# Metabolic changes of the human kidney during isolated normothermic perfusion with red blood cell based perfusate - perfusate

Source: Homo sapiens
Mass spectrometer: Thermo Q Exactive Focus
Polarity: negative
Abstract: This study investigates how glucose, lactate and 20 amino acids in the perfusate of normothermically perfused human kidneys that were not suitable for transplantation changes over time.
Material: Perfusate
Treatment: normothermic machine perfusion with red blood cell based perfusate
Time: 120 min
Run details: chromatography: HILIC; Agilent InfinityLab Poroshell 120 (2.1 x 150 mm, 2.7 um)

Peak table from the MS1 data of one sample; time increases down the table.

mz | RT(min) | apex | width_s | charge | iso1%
143.915 | 1.58 | 3.2e4 | 15 | - | -
332.083 | 1.59 | 1.1e5 | 20 | - | -
116.071 | 1.59 | 4.6e4 | 24 | - | -
147.004 | 1.59 | 4.0e4 | 17 | - | -
156.998 | 1.59 | 7.2e4 | 18 | - | -
179.918 | 1.60 | 1.2e5 | 21 | - | -
247.990 | 1.60 | 1.2e5 | 14 | - | -
159.869 | 1.60 | 9.6e4 | 17 | - | -
181.009 | 1.60 | 5.8e4 | 14 | - | -
180.999 | 1.60 | 5.0e4 | 15 | - | -
224.096 | 1.62 | 3.2e4 | 18 | - | -
244.897 | 1.63 | 4.4e4 | 9 | - | -
199.823 | 1.63 | 7.5e4 | 11 | - | -
169.849 | 1.63 | 3.8e4 | 9 | - | -
123.012 | 1.63 | 3.4e4 | 14 | - | -
176.817 | 1.64 | 1.3e5 | 14 | - | -
201.821 | 1.64 | 1.1e5 | 8 | - | -
428.103 | 1.64 | 7.5e4 | 16 | - | -
173.072 | 1.64 | 5.6e4 | 28 | - | -
222.765 | 1.64 | 3.8e4 | 7 | - | -
416.156 | 1.64 | 3.8e4 | 5 | - | -
406.021 | 1.64 | 3.8e4 | 12 | - | -
254.961 | 1.64 | 3.7e4 | 13 | - | -
113.022 | 1.64 | 1.2e5 | 16 | - | -
217.878 | 1.64 | 3.9e4 | 11 | - | -
329.189 | 1.64 | 3.1e4 | 5 | - | -
178.815 | 1.65 | 2.3e5 | 15 | - | -
113.097 | 1.65 | 1.6e5 | 9 | - | -
142.917 | 1.65 | 9.8e4 | 16 | - | -
180.813 | 1.65 | 9.3e4 | 15 | - | -
143.021 | 1.65 | 6.3e4 | 18 | - | -
145.087 | 1.65 | 4.5e4 | 11 | - | -
197.031 | 1.65 | 3.3e4 | 8 | - | -
158.913 | 1.66 | 3.3e4 | 15 | - | -
163.076 | 1.66 | 3.2e4 | 8 | - | -
203.820 | 1.66 | 3.1e4 | 9 | - | -
234.976 | 1.66 | 2.1e5 | 18 | - | -
160.106 | 1.66 | 1.3e5 | 8 | - | -
105.019 | 1.66 | 6.4e4 | 33 | - | -
268.031 | 1.66 | 6.1e4 | 8 | - | -
305.160 | 1.66 | 4.6e4 | 9 | - | -
85.029 | 1.67 | 5.9e4 | 24 | - | -
169.025 | 1.67 | 3.7e4 | 15 | - | -
186.973 | 1.67 | 3.0e4 | 12 | - | -
224.763 | 1.67 | 2.8e4 | 6 | - | -
103.040 | 1.68 | 1.5e5 | 18 | - | -
143.035 | 1.68 | 3.8e4 | 21 | - | -
143.991 | 1.68 | 3.5e4 | 11 | - | -
164.056 | 1.69 | 6.3e4 | 21 | - | -
188.075 | 1.69 | 4.8e4 | 7 | - | -
148.970 | 1.69 | 3.4e4 | 26 | - | -
140.919 | 1.70 | 7.1e4 | 17 | - | -
129.019 | 1.70 | 2.2e5 | 24 | - | -
236.971 | 1.70 | 7.3e4 | 18 | - | -
254.015 | 1.70 | 5.8e4 | 7 | - | -
300.094 | 1.70 | 3.8e4 | 16 | - | -
247.892 | 1.70 | 3.8e4 | 12 | - | -
119.000 | 1.70 | 3.5e4 | 24 | - | -
127.040 | 1.71 | 1.5e5 | 9 | - | -
192.856 | 1.71 | 5.8e4 | 7 | - | -
185.045 | 1.71 | 5.4e4 | 17 | - | -
213.784 | 1.71 | 3.5e4 | 8 | - | -
360.115 | 1.71 | 9.7e4 | 15 | - | -
92.034 | 1.71 | 7.7e4 | 31 | - | -
168.999 | 1.71 | 6.8e4 | 8 | - | -
117.056 | 1.71 | 4.5e4 | 18 | - | -
156.991 | 1.72 | 2.6e5 | 22 | - | -
174.059 | 1.72 | 1.3e5 | 6 | - | -
101.024 | 1.72 | 1.1e5 | 20 | - | -
135.047 | 1.72 | 6.3e4 | 24 | - | -
88.012 | 1.72 | 3.9e4 | 10 | - | -
190.859 | 1.73 | 7.9e4 | 7 | - | -
369.155 | 1.73 | 6.3e4 | 7 | - | -
131.071 | 1.73 | 5.9e4 | 19 | - | -
305.171 | 1.73 | 2.9e4 | 6 | - | -
127.001 | 1.73 | 2.5e5 | 18 | - | -
125.900 | 1.73 | 9.6e4 | 7 | - | -
214.021 | 1.73 | 5.9e4 | 10 | - | -
344.037 | 1.73 | 5.2e4 | 6 | - | -
223.020 | 1.73 | 5.1e4 | 16 | - | -
123.902 | 1.74 | 2.2e5 | 21 | - | -
220.873 | 1.74 | 6.4e4 | 6 | - | -
163.008 | 1.74 | 3.5e4 | 29 | - | -
218.876 | 1.75 | 2.0e5 | 6 | - | -
195.851 | 1.75 | 4.8e4 | 6 | - | -
169.834 | 1.76 | 2.3e5 | 7 | - | -
167.837 | 1.76 | 2.1e5 | 6 | - | -
136.863 | 1.76 | 1.7e5 | 10 | - | -
235.808 | 1.76 | 4.2e4 | 7 | - | -
292.115 | 1.76 | 3.4e4 | 10 | - | -
171.831 | 1.76 | 1.2e5 | 7 | - | -
186.077 | 1.76 | 7.6e4 | 12 | - | -
127.897 | 1.76 | 3.7e4 | 20 | - | -
145.865 | 1.76 | 2.8e4 | 3 | - | -
193.854 | 1.77 | 2.1e5 | 6 | - | -
121.039 | 1.77 | 1.1e5 | 24 | - | -
143.868 | 1.77 | 5.3e4 | 6 | - | -
229.119 | 1.78 | 1.0e5 | 7 | 1 | 14
209.949 | 1.78 | 7.6e4 | 5 | - | -
168.832 | 1.78 | 7.1e4 | 7 | - | -
243.135 | 1.78 | 4.9e4 | 7 | - | -
233.810 | 1.78 | 3.5e4 | 10 | - | -
160.043 | 1.78 | 3.0e4 | 5 | - | -
226.996 | 1.78 | 8.6e4 | 8 | - | -
208.934 | 1.78 | 4.8e4 | 6 | - | -
173.828 | 1.78 | 3.3e4 | 7 | - | -
206.792 | 1.78 | 3.2e4 | 9 | - | -
166.835 | 1.79 | 2.2e5 | 6 | - | -
163.840 | 1.79 | 1.3e5 | 7 | - | -
165.837 | 1.79 | 1.2e5 | 7 | - | -
180.842 | 1.79 | 9.3e4 | 19 | - | -
153.992 | 1.79 | 3.5e4 | 25 | - | -
228.993 | 1.79 | 3.1e4 | 8 | - | -
208.789 | 1.80 | 4.2e4 | 9 | - | -
138.890 | 1.81 | 9.6e4 | 9 | - | -
153.868 | 1.83 | 1.4e5 | 7 | - | -
155.865 | 1.83 | 9.0e4 | 7 | - | -
208.921 | 1.84 | 7.4e4 | 8 | - | -
125.900 | 1.84 | 4.6e4 | 5 | - | -
178.844 | 1.86 | 9.6e4 | 19 | - | -
134.080 | 1.86 | 3.6e4 | 11 | - | -
131.061 | 1.87 | 3.2e4 | 16 | - | -
333.131 | 1.87 | 3.1e4 | 21 | - | -
209.129 | 1.87 | 2.8e4 | 9 | - | -
180.078 | 1.88 | 4.6e4 | 14 | - | -
192.077 | 1.88 | 4.5e4 | 9 | - | -
137.072 | 1.89 | 4.2e4 | 25 | - | -
151.043 | 1.89 | 1.4e5 | 31 | - | -
407.033 | 1.89 | 6.2e4 | 18 | - | -
150.075 | 1.89 | 3.5e4 | 14 | - | -
177.905 | 1.90 | 6.2e4 | 14 | - | -
179.902 | 1.90 | 4.7e4 | 12 | - | -
186.973 | 1.91 | 4.8e4 | 4 | - | -
344.037 | 1.91 | 3.6e4 | 8 | - | -
133.923 | 1.91 | 3.1e4 | 9 | - | -
108.996 | 1.91 | 2.3e5 | 8 | - | -
336.070 | 1.91 | 9.5e4 | 10 | - | -
217.854 | 1.91 | 8.1e4 | 11 | - | -
152.939 | 1.91 | 7.3e4 | 9 | - | -
113.926 | 1.91 | 7.0e4 | 7 | - | -
338.067 | 1.91 | 3.6e4 | 9 | - | -
131.944 | 1.92 | 1.4e5 | 8 | - | -
100.933 | 1.92 | 1.3e5 | 9 | - | -
201.906 | 1.92 | 1.0e5 | 10 | - | -
212.002 | 1.92 | 1.0e5 | 6 | - | -
183.097 | 1.92 | 7.2e4 | 21 | - | -
128.950 | 1.92 | 7.0e4 | 7 | - | -
232.979 | 1.92 | 6.4e4 | 6 | - | -
154.947 | 1.92 | 5.7e4 | 8 | - | -
214.859 | 1.92 | 4.0e4 | 11 | - | -
205.087 | 1.92 | 3.6e4 | 6 | - | -
230.012 | 1.92 | 3.6e4 | 7 | - | -
132.942 | 1.92 | 3.5e4 | 7 | - | -
204.924 | 1.92 | 3.2e4 | 7 | - | -
221.067 | 1.92 | 3.2e4 | 7 | - | -
364.055 | 1.92 | 3.0e4 | 5 | - | -
201.983 | 1.92 | 2.9e4 | 10 | - | -
144.973 | 1.92 | 2.9e4 | 7 | - | -
124.984 | 1.92 | 1.9e5 | 12 | - | -
140.986 | 1.92 | 9.4e4 | 10 | - | -
207.102 | 1.92 | 7.2e4 | 5 | - | -
160.046 | 1.92 | 3.6e4 | 3 | - | -
162.940 | 1.92 | 3.4e4 | 9 | - | -
279.960 | 1.92 | 2.8e4 | 9 | - | -
201.017 | 1.94 | 3.8e4 | 6 | - | -
150.002 | 1.94 | 3.4e4 | 15 | - | -
254.961 | 1.94 | 3.3e4 | 5 | - | -
404.058 | 1.94 | 2.9e4 | 6 | - | -
249.099 | 1.95 | 8.1e4 | 7 | - | -
207.012 | 1.95 | 5.7e4 | 7 | - | -
117.919 | 1.95 | 5.2e4 | 11 | - | -
163.112 | 1.95 | 3.0e4 | 8 | - | -
168.999 | 1.96 | 1.2e5 | 9 | - | -
116.894 | 1.96 | 4.2e4 | 6 | - | -
263.114 | 1.96 | 3.4e4 | 5 | - | -
166.983 | 1.96 | 2.3e5 | 9 | - | -
176.983 | 1.96 | 1.3e5 | 6 | - | -
118.969 | 1.96 | 8.9e4 | 10 | - | -
136.991 | 1.96 | 5.0e4 | 8 | - | -
119.976 | 1.96 | 3.1e4 | 9 | - | -
284.013 | 1.96 | 2.9e4 | 6 | - | -
217.034 | 1.97 | 1.5e5 | 5 | - | -
150.056 | 1.97 | 8.6e4 | 31 | - | -
239.129 | 1.97 | 6.6e4 | 7 | - | -
422.116 | 1.97 | 5.6e4 | 7 | - | -
428.103 | 1.97 | 4.6e4 | 5 | - | -
368.081 | 1.97 | 4.6e4 | 6 | - | -
173.957 | 1.97 | 3.9e4 | 7 | - | -
120.035 | 1.97 | 1.2e5 | 9 | - | -
223.020 | 1.97 | 6.2e4 | 6 | - | -
110.976 | 1.97 | 4.9e4 | 9 | - | -
194.049 | 1.97 | 4.3e4 | 7 | - | -
76.970 | 1.97 | 4.3e4 | 9 | - | -
353.199 | 1.97 | 4.2e4 | 7 | - | -
80.965 | 1.97 | 3.5e4 | 7 | - | -
205.159 | 1.98 | 1.8e5 | 19 | 1 | 17
278.073 | 1.98 | 5.7e4 | 10 | - | -
210.931 | 1.98 | 3.6e4 | 7 | - | -
162.019 | 1.98 | 2.8e4 | 4 | - | -
171.012 | 1.99 | 9.2e4 | 4 | - | -
